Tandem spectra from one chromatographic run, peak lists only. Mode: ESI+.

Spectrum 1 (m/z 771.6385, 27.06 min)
184.0484:9 252.1679:4 420.4459:5 504.1008:5 543.2020:8 564.3980:11 581.3121:4 591.5982:13 663.3285:5 668.5914:5 669.2864:5 673.4939:18 674.4537:8 677.4612:6 683.5482:5 684.7087:13 710.1924:7 711.5114:34 712.6116:39 713.3489:10 715.4323:10 728.4971:11 729.7751:6 735.4469:11 738.5507:33 741.2628:15 753.4110:23 754.5391:100

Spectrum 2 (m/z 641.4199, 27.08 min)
203.0732:5 219.0812:100 355.2905:2 389.4279:2 417.3478:2 419.0880:2 451.3929:2 481.4314:3 497.2910:3 512.4944:4 521.3480:3 526.7727:3 559.1854:2 581.3362:10 583.4120:6 584.4210:2 585.3661:10 600.0842:3 623.4916:13 624.4148:7

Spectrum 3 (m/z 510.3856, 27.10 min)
104.1058:100 124.9983:3 167.9776:4 184.0709:17 449.2349:8 510.3845:41

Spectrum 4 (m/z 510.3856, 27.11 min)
104.1250:17 167.8625:9 184.0726:4 327.3511:2 433.2801:3 449.2291:100 450.2806:2 451.2273:4 492.4124:9 493.3621:8

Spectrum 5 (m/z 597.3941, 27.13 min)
219.1376:100 512.3519:7 523.7355:2 579.6472:11 580.3668:17

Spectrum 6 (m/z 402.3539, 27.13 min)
98.0953:3 116.1056:2 156.1364:15 174.1467:100 269.2443:74 283.2595:6 384.3433:5 402.3528:100

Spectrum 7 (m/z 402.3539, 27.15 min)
156.0582:4 174.0826:41 269.1901:100 283.2135:8 384.2970:15 385.3122:2

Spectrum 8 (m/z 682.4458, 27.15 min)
133.0844:14 177.1098:5 353.1832:27 525.2101:7 581.2736:44 637.3336:100

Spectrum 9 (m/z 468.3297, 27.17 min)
294.3121:54 295.3154:33 296.3188:100 312.3221:13 313.3257:9 314.3288:29 393.2927:2 394.2937:10 450.3194:5 468.3339:3

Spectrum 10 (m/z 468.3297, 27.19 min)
312.2879:6 313.3192:8 314.3276:14 425.2923:6 448.3380:4 449.3752:12 450.3501:100 451.4337:3

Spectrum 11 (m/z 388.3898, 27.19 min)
119.0842:83 121.0635:2 165.0889:2 259.1299:2 268.2965:24 270.3121:4 388.3893:100

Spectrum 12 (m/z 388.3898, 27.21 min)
91.1132:3 104.1158:2 117.0636:3 119.0224:50 248.2033:2 259.1647:59 268.2302:100 270.2761:29 283.3469:5 315.0998:75 328.2010:4 332.3217:2 342.2921:3 343.2387:2 345.1661:4 352.6731:6 370.3297:41 371.2570:68

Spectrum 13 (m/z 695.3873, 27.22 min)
145.9952:3 184.0695:5 353.1828:18 525.2109:4 581.2697:41 637.3327:100 695.3822:11

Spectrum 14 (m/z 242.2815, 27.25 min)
121.0670:10 124.1472:9 130.0927:42 136.1327:9 142.1725:10 159.9935:5 170.0824:20 182.0187:6 183.2284:20 184.1875:18 185.9844:5 199.0925:10 200.0836:25 206.1730:60 207.1496:8 212.0482:8 224.1377:87 225.2159:100

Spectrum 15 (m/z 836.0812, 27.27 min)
510.2283:4 635.4080:3 650.5769:3 651.5750:3 737.8308:3 748.6490:51 749.6443:11 776.6378:13 777.5776:3 778.9099:2 794.9314:2 801.2074:3 817.6210:8 819.0326:100 827.6664:4

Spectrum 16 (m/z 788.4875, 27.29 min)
184.0340:85 184.9283:9 357.3354:10 382.2995:9 397.3608:6 483.3199:7 505.1978:9 508.4395:11 522.3021:8 528.4557:5 570.5928:29 603.6121:78 605.6172:8 610.5461:6 616.5150:5 622.3653:8 628.5806:8 672.4042:10 685.1310:6 698.2781:8 727.2810:29 729.5586:46 730.4971:16 745.5441:6 770.5327:27 771.7572:25 780.0583:10 788.4862:100

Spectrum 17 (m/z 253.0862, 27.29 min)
95.0845:20 98.0964:4 98.9833:7 108.9253:100 109.0998:16 116.9666:71 119.0842:4 120.9803:4 121.1002:5 123.0787:7 123.1153:11 126.9353:7 132.9613:18 133.0634:5 133.0992:5 138.9910:10 140.9897:9 150.9539:12 168.9820:38 193.0008:7 193.1562:4 195.0332:21 196.1670:7 197.1302:5 229.9207:51 235.1422:4 235.1783:7 239.9153:14

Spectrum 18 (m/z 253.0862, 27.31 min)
109.1499:4 123.1583:4 137.0650:6 145.0771:3 147.1776:5 151.0595:6 153.0747:4 155.0676:3 165.1979:4 169.1819:6 174.9901:7 176.9855:13 179.1280:4 189.1153:3 193.0483:43 194.1877:3 194.9474:100 196.2185:4 197.0850:9 199.1207:3 207.2162:9 209.1206:3 211.0252:83 211.8866:3 217.1497:22 220.8950:2 225.1478:8 235.1553:86

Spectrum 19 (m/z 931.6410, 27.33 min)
466.3896:100 468.8475:10 595.3920:24 707.2484:15 720.3690:11 746.8090:16 786.2758:11 803.6272:13 809.5271:26 811.9020:10 844.4552:58 846.5559:16 856.1820:12 859.4270:10 863.0913:16 870.7510:11 871.9452:19 873.5883:64 876.5618:12 885.7887:20 887.6000:12 888.4921:23 895.3877:18 899.6801:36 913.7610:46 914.5343:50 915.4432:17 929.4485:16

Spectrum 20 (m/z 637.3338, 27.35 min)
165.0293:14 229.0963:2 239.0804:2 241.0595:7 297.1217:13 337.0194:2 353.1837:100 393.0821:5 525.1519:5 525.2157:24 581.1985:10 581.2782:86 637.3351:87

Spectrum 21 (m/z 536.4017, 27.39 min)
104.1060:100 124.9985:3 149.0431:8 184.0712:14 281.0479:13 299.0584:14 359.0240:2 415.0318:9 536.4009:69

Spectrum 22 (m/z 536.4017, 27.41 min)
280.9893:27 282.0532:2 450.9752:2 452.0375:3 475.2451:3 476.3504:7 477.2831:5 503.1176:41 504.0587:5 518.4730:19 519.1520:100 520.1673:16

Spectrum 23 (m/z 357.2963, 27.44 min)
95.0847:3 109.1002:3 111.0430:4 115.0376:30 128.0686:5 227.9222:12 237.9168:4 247.2421:2 265.9382:5 267.9642:31 276.8095:2 279.9526:3 286.8085:3 287.0033:6 296.2913:3 316.8543:100 317.8582:5 326.8492:27

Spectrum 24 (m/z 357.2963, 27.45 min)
83.1025:2 110.9937:3 113.0922:9 115.0649:43 123.1284:4 133.0139:16 213.1982:4 217.0556:3 221.0552:3 227.0606:10 245.0654:100 247.2799:5 265.3330:21 269.1232:4 273.2789:2 275.1642:2 283.2635:17 296.2586:2 297.1353:9 299.0967:3 301.2762:2 307.3787:2 313.1131:3 315.0614:3 321.3553:3 329.2784:4 339.2566:42 340.2397:16

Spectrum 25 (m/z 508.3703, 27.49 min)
104.0694:24 125.0253:9 180.9805:60 184.0626:38 240.0524:85 289.2733:3 297.2197:7 307.1797:7 309.2490:4 325.3052:3 367.3415:15 421.1437:30 445.4335:6 447.3130:7 449.3291:18 450.1499:16 452.2103:4 463.2153:4 464.2941:3 473.4951:10 490.4708:100 491.3877:72

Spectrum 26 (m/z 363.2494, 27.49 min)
109.0998:6 123.1159:3 149.0215:100 149.1322:3 157.0993:19 159.1148:16 251.0461:4 271.9607:3 307.1087:3 322.8476:12 332.8429:3 345.2554:2

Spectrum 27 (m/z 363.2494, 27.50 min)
99.0909:19 148.9518:20 247.0188:100 265.1764:12 345.2131:6

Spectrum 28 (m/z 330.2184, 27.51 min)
95.0844:4 97.1000:2 98.9832:4 109.1003:4 130.0839:3 148.0953:3 210.0964:2 265.9373:2 270.2390:10 282.3120:9 294.3128:10 312.3220:100

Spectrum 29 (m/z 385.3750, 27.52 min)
324.3223:100 385.3741:22

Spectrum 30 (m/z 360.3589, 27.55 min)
91.0533:16 118.0851:2 119.0842:14 229.9208:2 231.9191:1 239.9157:1 240.2655:3 267.9380:1 268.2965:26 269.9623:1 281.9518:1 319.8551:1 320.8504:5 330.8454:1 360.3584:100

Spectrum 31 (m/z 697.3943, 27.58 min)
416.1924:13 463.3599:5 510.3423:6 511.3994:6 512.4716:7 577.6665:6 587.0258:6 599.5031:79 612.3616:13 620.6343:5 621.4396:6 623.6058:6 634.4142:13 636.3378:6 637.4018:91 638.4767:56 639.4278:100 640.0741:5 641.3508:10 653.7009:7 654.5505:6 661.6309:6 665.4720:5 674.5331:8 678.6046:8 679.5425:31 680.5499:40 688.1707:13

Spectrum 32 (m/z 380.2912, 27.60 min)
212.1041:2 268.1663:16 324.2283:12 380.2899:100

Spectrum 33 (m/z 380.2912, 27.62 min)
212.0864:4 268.1355:100 324.2322:66 362.2534:4 363.3028:6

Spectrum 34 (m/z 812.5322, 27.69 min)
184.2032:7 207.9545:100 386.3251:3 454.2649:3 506.4848:3 508.3111:3 526.2639:3 528.3035:2 548.3993:7 605.6908:76 606.6172:2 627.6733:52 645.7132:6 671.8010:5 689.4471:3 714.7142:45 725.5762:91 727.2219:13 741.5487:2 752.4542:19 753.6017:12 755.0150:5 756.4640:4 767.6868:2 769.0176:5 794.5104:28 795.6577:7 804.0748:4

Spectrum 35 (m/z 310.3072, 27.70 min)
228.2294:64 310.3059:100

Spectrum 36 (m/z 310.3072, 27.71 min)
142.0118:4 170.9471:3 222.2154:4 228.2553:100 229.2441:6 250.0355:10 251.0497:5 256.1709:6 264.1902:3 265.1728:5 266.3186:3 268.9994:5 292.2332:11 293.1006:12

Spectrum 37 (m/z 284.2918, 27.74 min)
60.0632:3 71.0219:3 110.9486:3 124.0333:3 133.9774:5 149.0227:3 150.1385:6 151.1811:3 152.1033:3 153.0370:16 154.1183:3 172.1709:8 177.0438:7 178.2098:4 182.0356:5 183.0105:4 224.1625:5 228.1302:16 238.1421:7 241.2380:4 241.9967:7 242.9072:3 248.1100:8 249.2516:16 266.1524:100 267.1115:83

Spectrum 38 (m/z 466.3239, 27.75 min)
155.0086:5 294.3121:100 312.3222:43 392.2878:13 448.3130:20 466.3230:20

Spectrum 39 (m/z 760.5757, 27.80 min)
183.9687:100 281.0306:4 282.0557:3 343.1019:3 429.0689:5 441.2287:2 503.2433:5 505.0826:7 506.1388:2 547.3578:3 575.5646:11 605.5236:2 606.6594:4 629.5002:2 675.3278:11 676.3905:2 700.3779:3 702.4352:3 704.7625:4 717.3561:2 742.5264:14 743.5795:10

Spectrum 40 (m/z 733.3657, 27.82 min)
184.0590:100 185.0491:3 311.1455:4 426.2296:4 510.3851:3 547.4425:3 571.5507:3 576.2185:33 604.2794:4 625.5402:3 637.2307:5 642.2438:7 647.7648:3 648.5046:7 658.0294:4 660.4609:8 670.7488:5 673.3586:5 675.0098:11 675.7764:3 676.7765:4 677.5096:7 694.5154:3 697.0007:4 698.5455:3 714.5730:4 715.4757:26 716.4373:23

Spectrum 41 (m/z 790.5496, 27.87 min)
115.8392:5 133.0842:6 151.1285:5 184.0710:100 185.0753:10 186.2315:6 232.2052:4 362.2483:5 519.4154:6 536.3800:6

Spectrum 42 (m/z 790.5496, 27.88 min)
193.2203:3 423.4716:3 464.3004:6 522.1638:4 532.0269:3 536.7802:4 550.4767:3 591.5828:16 596.9717:4 605.6234:100 649.5281:4 670.9523:3 698.6538:3 703.4694:8 705.0747:3 717.1748:3 718.7362:4 730.4791:5 731.5640:18 732.4940:3 734.4911:4 747.1951:5 752.3745:5 758.2871:4 759.2917:3 772.4550:18 773.7223:8 790.5492:26

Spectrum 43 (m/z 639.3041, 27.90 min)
337.0188:4 338.0204:6 339.0731:3 354.2215:5 355.2149:4 384.8643:3 385.7184:3 393.0276:10 394.1721:14 395.1540:16 415.1847:3 421.1844:2 450.2930:2 470.1209:5 471.1126:6 504.3477:3 526.2072:6 527.2070:10 537.5120:2 565.0885:3 577.4176:4 579.2190:3 581.3533:3 582.2151:15 583.2680:100 603.0535:3 621.3514:10 630.5640:7

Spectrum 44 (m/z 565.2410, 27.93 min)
91.0532:5 141.0683:8 147.1150:29 159.0784:22 175.0131:10 184.0717:4 193.0386:9 197.1297:3 205.0388:5 213.1610:9 215.1402:33 223.0489:89 227.0440:4 239.0436:30 241.0593:16 243.1712:7 244.9931:4 271.2021:46 279.1107:33 297.1215:6 321.0246:28 335.1727:7 377.0869:49 397.0547:17 433.1481:4 453.1175:19 509.1786:13 565.2400:100

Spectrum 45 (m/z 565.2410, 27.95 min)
215.0515:4 241.1745:6 271.1458:14 279.0836:10 335.1537:21 371.0862:6 377.1179:2 397.0354:2 453.1408:9 505.3300:2 507.3682:4 509.2076:100 510.2186:3 546.7595:2 547.3719:7 548.3193:7

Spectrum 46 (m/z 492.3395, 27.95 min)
109.0999:2 155.0083:4 320.3273:100 338.3376:50 418.3022:12 474.3279:23 477.0588:7 492.3350:22

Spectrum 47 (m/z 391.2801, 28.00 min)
113.0921:26 148.9390:89 166.9687:20 251.0341:6 261.0120:24 279.0509:100 330.9510:2 333.2507:2 355.1663:3 373.2897:14

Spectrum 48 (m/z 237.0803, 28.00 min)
116.9667:81 134.9770:10 152.9874:3 195.0337:100 237.0807:6

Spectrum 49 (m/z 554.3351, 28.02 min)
91.0532:11 104.1058:9 117.0685:27 129.0683:6 184.0710:100 185.0744:34 186.0753:20 199.1301:36 207.1141:14 311.2905:43 496.0904:2

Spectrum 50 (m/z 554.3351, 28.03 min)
117.0564:3 129.0954:2 184.0268:37 185.0233:15 186.0291:6 199.0702:17 207.0578:100 221.1525:24 233.1801:3 235.1610:5 244.1852:3 311.2581:35 325.1758:11 369.3644:2 413.2698:3 415.2372:3 441.3566:11 449.2417:2 451.3439:4 469.0005:2 494.3322:4 495.2146:4 496.2971:3 519.2625:44 535.7843:6 536.4396:13 537.4744:25

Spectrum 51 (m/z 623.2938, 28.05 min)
281.2660:19 346.6785:18 381.3878:35 411.3167:24 422.2402:33 434.3449:23 437.2346:48 441.3185:25 455.1284:28 458.1367:33 461.0987:20 467.2413:18 477.4017:20 487.2982:26 495.2954:28 506.2271:19 511.3794:56 512.2230:20 535.4918:21 538.2095:35 561.4020:27 563.4028:72 565.2180:51 570.3770:42 579.2775:43 587.7452:37 601.4585:50 605.3331:100

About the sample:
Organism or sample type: Homo sapiens
Mass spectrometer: LTQ Orbitrap Velos
Preparation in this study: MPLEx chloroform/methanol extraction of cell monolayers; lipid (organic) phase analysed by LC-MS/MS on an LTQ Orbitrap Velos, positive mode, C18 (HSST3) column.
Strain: Calu-3
Method: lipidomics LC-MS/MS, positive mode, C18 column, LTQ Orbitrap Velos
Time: 24 h
Extract: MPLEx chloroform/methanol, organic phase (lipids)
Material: cultured lung cells, lipid extract
Treatment: pandemic H1N1 influenza virus (Cal04)
Title: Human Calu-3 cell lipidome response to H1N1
